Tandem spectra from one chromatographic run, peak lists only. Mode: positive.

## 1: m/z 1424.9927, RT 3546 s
524.761 24
605.837 15
678.154 39
711.489 21
735.600 15
752.641 13
761.810 46
762.536 13
778.524 33
788.698 49
794.977 56
797.571 37
801.249 18
810.595 96
811.531 26
830.862 18
836.830 16
837.987 21
849.793 20
850.574 16
892.998 20
928.754 21
982.878 25
1057.818 34
1087.096 32
1129.494 50
1140.534 16
1191.976 24
1195.215 25
1250.997 22
1292.373 21
1306.097 35
1366.364 18
1389.218 43
1406.139 22
1407.290 100

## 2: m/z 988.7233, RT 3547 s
264.073 5
326.301 5
352.123 10
378.346 7
506.167 5
525.012 4
565.489 11
605.720 5
646.682 20
657.685 5
693.583 7
768.798 4
779.774 8
788.915 9
789.680 5
808.875 5
810.646 10
816.654 5
823.465 5
825.855 4
836.941 8
846.753 7
848.605 9
857.990 6
858.868 5
871.103 6
887.044 9
895.133 7
904.530 7
912.722 6
927.516 5
928.576 8
930.763 8
953.630 5
970.781 100
971.709 17

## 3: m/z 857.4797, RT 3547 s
116.968 35
184.073 56
185.077 4
195.036 100
770.475 3

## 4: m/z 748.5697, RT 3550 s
184.005 61
185.019 13
186.009 4
364.338 4
605.642 9
606.684 15
607.635 100
730.725 2

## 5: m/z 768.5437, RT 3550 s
95.086 3
109.101 2
120.966 45
145.998 4
146.982 14
164.009 86
184.074 29
250.253 4
265.253 3
341.306 4
441.239 8
443.254 4
461.266 3
563.541 13
585.524 6
605.552 89
627.533 100
628.541 2
645.544 4
709.516 24
725.510 21

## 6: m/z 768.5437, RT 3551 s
163.944 5
184.043 3
406.373 4
407.378 5
408.400 2
588.712 3
605.714 4
613.666 2
627.639 70
645.669 5
686.550 3
708.770 5
709.651 59
725.001 5
725.602 100
726.230 3

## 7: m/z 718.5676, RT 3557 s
184.021 53
325.322 4
326.319 6
327.333 3
339.329 17
340.356 23
341.342 13
354.356 4
355.359 2
364.283 8
365.315 11
366.300 5
378.347 69
379.327 100
380.318 51
392.357 19
393.359 30
394.353 14
478.413 3
577.624 56
699.730 11
700.658 32

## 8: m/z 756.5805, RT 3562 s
95.085 4
109.101 2
146.982 4
184.074 5
294.316 3
295.319 4
363.290 55
364.293 100
365.296 63
391.321 4
392.294 11
393.296 18
394.299 10
551.546 2
615.571 5
697.519 7
756.591 3

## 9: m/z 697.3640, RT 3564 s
305.282 20
323.305 100
324.306 2
340.022 31
679.058 6
680.302 50

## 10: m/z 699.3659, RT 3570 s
305.364 17
323.333 78
324.363 43
340.078 15
341.042 9
342.047 22
679.919 5
681.090 12
682.304 100

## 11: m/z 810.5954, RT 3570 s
95.086 2
146.982 100
184.074 51
265.253 2
467.254 6
605.552 47
606.555 9
627.533 65
628.537 13
751.526 17
752.531 4
810.601 6

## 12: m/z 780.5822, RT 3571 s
294.312 2
295.314 3
359.289 3
360.270 4
361.294 2
363.319 16
364.294 9
387.337 19
388.308 33
389.339 20
390.305 20
391.399 8
392.342 77
393.313 92
394.281 39
417.366 5
418.321 68
420.335 14
421.359 19
422.332 9
497.364 3
639.629 100
721.553 30
736.590 6
737.589 2
761.670 12
762.632 38

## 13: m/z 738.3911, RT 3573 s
163.921 3
266.269 2
294.291 11
295.273 11
296.282 3
361.379 2
378.319 10
400.300 7
414.329 4
575.772 3
597.650 5
613.586 2
614.582 3
615.628 4
663.468 3
679.629 4
695.554 100
696.264 4
720.700 3

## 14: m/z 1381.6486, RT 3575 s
402.423 3
504.576 9
562.430 14
567.762 5
768.277 8
774.670 18
782.696 6
784.844 9
786.722 3
795.520 7
814.666 100
815.849 37
838.614 5
843.799 12
853.767 6
856.214 4
860.803 13
917.445 4
924.500 5
981.870 7
989.017 4
1050.126 4
1068.602 13
1149.544 6
1184.158 6
1190.308 9
1294.319 4
1322.220 9
1337.732 7
1351.986 11
1363.375 9
1364.181 11

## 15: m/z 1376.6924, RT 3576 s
295.140 26
452.382 19
534.213 25
550.167 83
599.328 52
616.346 21
617.568 36
747.489 28
751.524 14
768.651 59
771.706 14
776.453 68
809.702 20
810.779 100
812.836 32
814.631 24
818.712 34
820.598 28
824.751 15
839.813 34
850.836 31
870.925 25
917.616 16
919.756 19
954.945 45
1012.958 84
1056.374 16
1078.602 28
1090.866 20
1093.070 23
1093.950 20
1124.840 40
1190.970 20
1317.212 48
1358.403 41
1359.271 90

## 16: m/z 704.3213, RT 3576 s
184.026 80
184.942 7
267.292 4
327.317 3
339.362 20
340.371 23
364.316 76
365.318 100
366.337 38
378.345 21
392.452 15
393.420 5
563.654 93
605.685 3
643.792 6
647.861 3
685.734 24
686.742 54
687.551 5

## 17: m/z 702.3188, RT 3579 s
339.297 26
364.278 100
390.393 3
392.448 3
684.629 14

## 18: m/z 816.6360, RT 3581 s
183.971 100
184.969 28
185.971 10
369.216 3
432.330 2
631.632 10
693.472 7
718.542 2
757.048 3
757.703 15
773.522 7
798.612 4

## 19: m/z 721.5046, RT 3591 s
95.085 2
184.074 100
185.077 19
186.078 6
371.047 67
372.050 24

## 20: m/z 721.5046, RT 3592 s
184.030 55
185.007 11
185.989 2
359.320 3
364.309 7
371.103 100
372.077 31
581.680 2
598.689 2
623.703 3
663.676 3
679.563 2
703.760 3
704.700 6
705.582 5

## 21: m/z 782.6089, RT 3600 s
95.085 3
97.101 2
121.101 3
146.982 74
164.009 6
184.074 67
363.290 2
364.291 4
365.274 3
389.305 16
390.309 32
391.313 21
392.323 7
393.303 5
393.323 5
394.299 2
417.337 7
418.341 16
419.343 13
467.254 3
577.500 19
577.575 19
599.497 67
599.582 5
600.501 4
619.566 4
627.533 2
641.590 11
723.531 100
724.539 6
739.526 3

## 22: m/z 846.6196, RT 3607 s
95.085 3
97.101 3
111.117 2
120.966 2
125.000 3
146.982 30
164.009 3
184.073 100
399.191 5
641.586 16
661.614 9
663.566 30
683.595 2
705.571 12
745.477 3
786.546 2
787.559 46

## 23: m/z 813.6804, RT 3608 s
184.006 100
207.935 9
606.702 5
627.701 4
628.661 33
629.650 5
673.721 2
715.588 6
725.691 3
726.607 7
752.588 7
753.618 31
754.620 14
755.607 3
771.628 8
795.692 7
796.760 2
813.682 8

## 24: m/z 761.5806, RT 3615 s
184.031 100
185.007 12
185.992 3
294.354 28
296.311 2
577.609 3
621.709 9
637.659 4
638.731 5
663.539 17

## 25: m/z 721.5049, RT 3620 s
184.021 100
185.019 11
565.640 4
580.664 6
623.709 4
703.719 7

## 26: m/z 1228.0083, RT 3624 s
468.555 5
489.203 5
565.649 4
609.790 5
651.661 8
667.354 6
742.616 8
758.878 5
760.007 8
760.824 81
764.617 8
769.921 5
803.930 6
808.668 7
811.059 5
828.092 6
854.010 5
906.018 4
920.271 9
929.571 4
931.921 4
937.795 4
938.840 5
957.819 5
971.697 4
983.780 5
1012.805 7
1094.129 4
1100.292 5
1150.479 7
1167.866 4
1172.189 4
1182.860 7
1186.585 6
1210.007 32
1228.004 100

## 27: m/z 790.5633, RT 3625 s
183.984 55
184.986 11
186.020 3
605.590 100
606.196 3
649.669 2
747.614 5

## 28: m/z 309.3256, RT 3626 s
309.205 1
309.222 1
309.238 1
309.255 1
309.270 1
309.327 100
309.386 1

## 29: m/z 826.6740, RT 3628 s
120.966 9
125.000 3
145.998 2
146.982 3
164.009 10
184.074 100
185.077 18
186.078 5
222.014 9
335.331 4
487.223 8
605.551 4
627.535 4
685.554 17
703.564 2
783.530 18

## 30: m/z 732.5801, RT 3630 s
184.042 8
339.325 15
340.340 23
341.317 15
364.303 42
365.294 58
366.286 29
367.338 12
368.357 19
369.361 13
392.383 62
393.326 100
394.300 60
591.638 6
713.679 5
714.649 42

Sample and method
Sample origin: Homo sapiens
Acquired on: LTQ Orbitrap Velos
Sample: material: Calu-3 2B4 cells; time: 12 hours; method: lipidomics, positive mode; treatment: mock infection
Study: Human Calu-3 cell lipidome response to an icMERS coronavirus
